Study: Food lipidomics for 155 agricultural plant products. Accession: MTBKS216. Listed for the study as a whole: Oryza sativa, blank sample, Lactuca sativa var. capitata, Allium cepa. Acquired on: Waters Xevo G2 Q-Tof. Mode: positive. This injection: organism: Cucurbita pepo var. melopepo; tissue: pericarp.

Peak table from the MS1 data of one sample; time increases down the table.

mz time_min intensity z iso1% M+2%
979.875 9.06 3.3e2 - - -
755.708 9.06 2.4e2 - - -
149.024 9.06 8.3e2 - - -
943.835 9.07 6.4e2 - - -
338.344 9.07 5.2e2 - - -
536.453 9.07 3.2e2 - - -
170.128 9.07 1.2e3 - - -
711.480 9.07 4.5e2 - - -
693.431 9.07 4.0e2 - - -
392.274 9.07 3.7e2 - - -
791.771 9.07 2.8e2 - - -
871.560 9.08 1.3e3 - - -
693.448 9.08 6.5e2 - - -
712.498 9.08 4.9e2 - - -
147.931 9.08 1.3e3 - - -
409.381 9.08 5.8e2 1 43 -
890.812 9.08 2.9e2 - - -
872.580 9.09 8.1e2 - - -
690.506 9.09 6.6e2 - - -
129.105 9.09 3.8e2 - - -
681.648 9.09 3.5e2 - - -
892.539 9.09 2.9e2 - - -
689.613 9.09 2.9e2 - - -
781.492 9.09 2.5e2 - - -
1022.824 9.09 1.3e3 - - -
778.538 9.09 8.0e2 - - -
710.467 9.09 6.4e2 - - -
663.604 9.09 5.2e2 - - -
546.500 9.09 4.7e2 - - -
129.099 9.09 3.7e2 - - -
715.667 9.09 6.1e2 - - -
871.592 9.09 4.2e2 - - -
930.830 9.09 3.9e2 - - -
755.692 9.09 3.2e2 - - -
167.034 9.09 3.1e2 - - -
907.768 9.09 3.1e2 - - -
738.695 9.09 2.9e2 - - -
852.792 9.09 2.6e2 - - -
944.860 9.10 6.3e2 - - -
783.514 9.10 3.2e2 - - -
929.809 9.10 7.7e2 - - -
1023.819 9.10 7.2e2 - - -
689.509 9.10 5.7e2 - - -
690.618 9.10 4.4e2 - - -
695.466 9.10 4.0e2 1 33 -
209.079 9.10 2.5e2 - - -
931.852 9.10 2.4e2 - - -
671.461 9.11 4.1e2 - - -
912.804 9.11 3.8e2 - - -
691.506 9.11 3.7e2 - - -
763.624 9.11 3.1e2 - - -
1350.191 9.11 2.9e2 - - -
255.212 9.11 6.2e2 - - -
663.619 9.11 5.5e2 - - -
714.500 9.11 4.7e2 - - -
781.508 9.11 4.2e2 - - -
573.488 9.11 4.0e2 - - -
929.840 9.12 9.1e2 - - -
411.397 9.12 5.6e2 - - -
739.714 9.12 4.8e2 - - -
1020.838 9.12 2.6e2 - - -
911.811 9.12 5.8e2 - - -
663.595 9.12 3.9e2 - - -
1356.260 9.12 2.9e2 - - -
712.488 9.13 6.8e2 - - -
784.499 9.13 4.2e2 - - -
735.622 9.13 3.6e2 - - -
676.622 9.13 9.9e2 - - -
733.655 9.13 7.4e2 - - -
890.799 9.13 3.9e2 - - -
778.556 9.13 3.6e2 - - -
738.713 9.14 7.3e2 - - -
338.338 9.14 3.4e2 - - -
1352.365 9.14 2.9e2 - - -
1355.229 9.14 2.8e2 - - -
781.524 9.14 2.4e2 - - -
783.513 9.14 6.3e2 - - -
714.679 9.14 4.9e2 - - -
1023.846 9.14 3.3e2 - - -
183.100 9.14 3.0e2 - - -
706.643 9.15 8.8e2 - - -
911.822 9.15 7.0e2 1 68 -
680.633 9.15 5.2e2 - - -
409.385 9.15 4.9e2 - - -
1370.250 9.15 4.7e2 - - -
734.596 9.15 8.9e2 - - -
781.491 9.15 6.2e2 - - -
171.147 9.15 4.4e2 - - -
829.786 9.15 3.1e2 - - -
691.517 9.15 2.5e2 - - -
279.155 9.16 5.6e2 - - -
279.237 9.16 4.0e2 - - -
763.639 9.16 3.5e2 - - -
891.822 9.16 3.2e2 - - -
153.126 9.16 3.1e2 - - -
735.666 9.16 2.9e2 - - -
716.528 9.16 2.6e2 - - -
978.876 9.16 9.9e2 - - -
241.203 9.16 4.1e2 - - -
1352.391 9.16 3.2e2 - - -
710.464 9.16 9.2e2 - - -
893.520 9.16 5.9e2 - - -
392.286 9.16 5.4e2 - - -
790.730 9.16 3.7e2 - - -
739.718 9.16 3.7e2 - - -
1351.250 9.16 3.7e2 - - -
536.420 9.16 3.4e2 - - -
423.395 9.16 3.1e2 - - -
1373.223 9.16 2.9e2 - - -
396.374 9.17 1.2e3 - - -
1373.195 9.17 5.1e2 - - -
713.498 9.17 4.1e2 - - -
1369.248 9.17 8.0e2 - - -
890.820 9.17 5.5e2 - - -
715.437 9.17 4.4e2 - - -
693.437 9.17 4.0e2 - - -
1568.130 9.17 4.0e2 - - -
671.473 9.17 3.2e2 - - -
697.581 9.17 2.9e2 - - -
757.578 9.17 2.9e2 - - -
190.959 9.18 1.0e3 - - -
147.931 9.18 1.0e3 - - -
762.626 9.18 7.6e2 - - -
872.790 9.18 5.6e2 - - -
894.527 9.18 4.5e2 - - -
1008.889 9.18 3.0e2 - - -
912.839 9.18 2.6e2 - - -
427.371 9.18 2.5e2 - - -
688.499 9.18 1.3e3 - - -
783.497 9.18 7.9e2 1 47 -
979.855 9.18 5.4e2 1 51 -
740.713 9.18 5.3e2 - - -
707.668 9.18 4.1e2 - - -
1350.221 9.18 2.5e2 - - -
149.931 9.19 1.1e3 - - -
968.846 9.19 8.8e2 - - -
1367.242 9.19 8.8e2 - - -
712.493 9.19 6.6e2 - - -
697.609 9.19 3.4e2 - - -
716.529 9.19 3.0e2 - - -
827.593 9.19 2.8e2 - - -
1019.898 9.19 2.5e2 - - -
929.820 9.19 7.7e2 - - -
930.845 9.19 4.2e2 - - -
338.336 9.19 3.7e2 - - -
1033.865 9.19 2.9e2 - - -
1034.871 9.20 7.5e2 - - -
893.538 9.20 5.7e2 - - -
850.779 9.20 4.9e2 - - -
763.643 9.20 4.2e2 - - -
279.233 9.20 2.5e2 - - -
734.590 9.20 6.4e2 - - -
167.037 9.20 4.3e2 - - -
711.479 9.20 4.0e2 - - -
129.102 9.20 3.6e2 - - -
183.148 9.20 3.2e2 - - -
1035.845 9.20 2.8e2 - - -
188.958 9.20 1.3e3 - - -
890.769 9.20 4.7e2 - - -
690.484 9.20 3.4e2 - - -
853.823 9.20 3.4e2 - - -
931.877 9.20 3.0e2 - - -
1007.875 9.21 4.4e2 1 90 -
715.416 9.21 4.2e2 - - -
714.510 9.21 4.1e2 - - -
781.502 9.21 3.0e2 - - -
1370.275 9.21 2.8e2 - - -
692.526 9.21 2.4e2 - - -
994.851 9.21 8.9e2 - - -
889.777 9.21 6.8e2 - - -
783.510 9.21 3.7e2 - - -
688.484 9.22 1.0e3 - - -
977.797 9.22 4.0e2 - - -
279.227 9.22 3.3e2 - - -
872.591 9.22 5.5e2 - - -
537.450 9.22 3.1e2 - - -
908.531 9.22 2.9e2 - - -
1293.376 9.22 2.7e2 - - -
890.837 9.22 2.6e2 - - -
1033.845 9.22 2.6e2 - - -
190.950 9.23 5.4e2 - - -
740.742 9.23 3.8e2 - - -
279.095 9.23 3.0e2 - - -
129.105 9.23 2.6e2 - - -
852.796 9.23 1.1e3 - - -
1021.822 9.23 8.3e2 - - -
871.776 9.23 5.4e2 - - -
996.886 9.23 4.8e2 - - -
763.628 9.23 3.6e2 - - -
130.048 9.23 3.2e2 - - -
834.707 9.23 2.5e2 - - -
1022.793 9.23 5.2e2 - - -
968.891 9.23 3.8e2 - - -
758.557 9.23 3.5e2 - - -
757.556 9.23 3.2e2 - - -
1033.874 9.24 4.2e2 - - -
893.551 9.24 4.2e2 - - -
409.385 9.24 3.4e2 - - -
1369.235 9.24 2.5e2 - - -
711.483 9.24 5.3e2 - - -
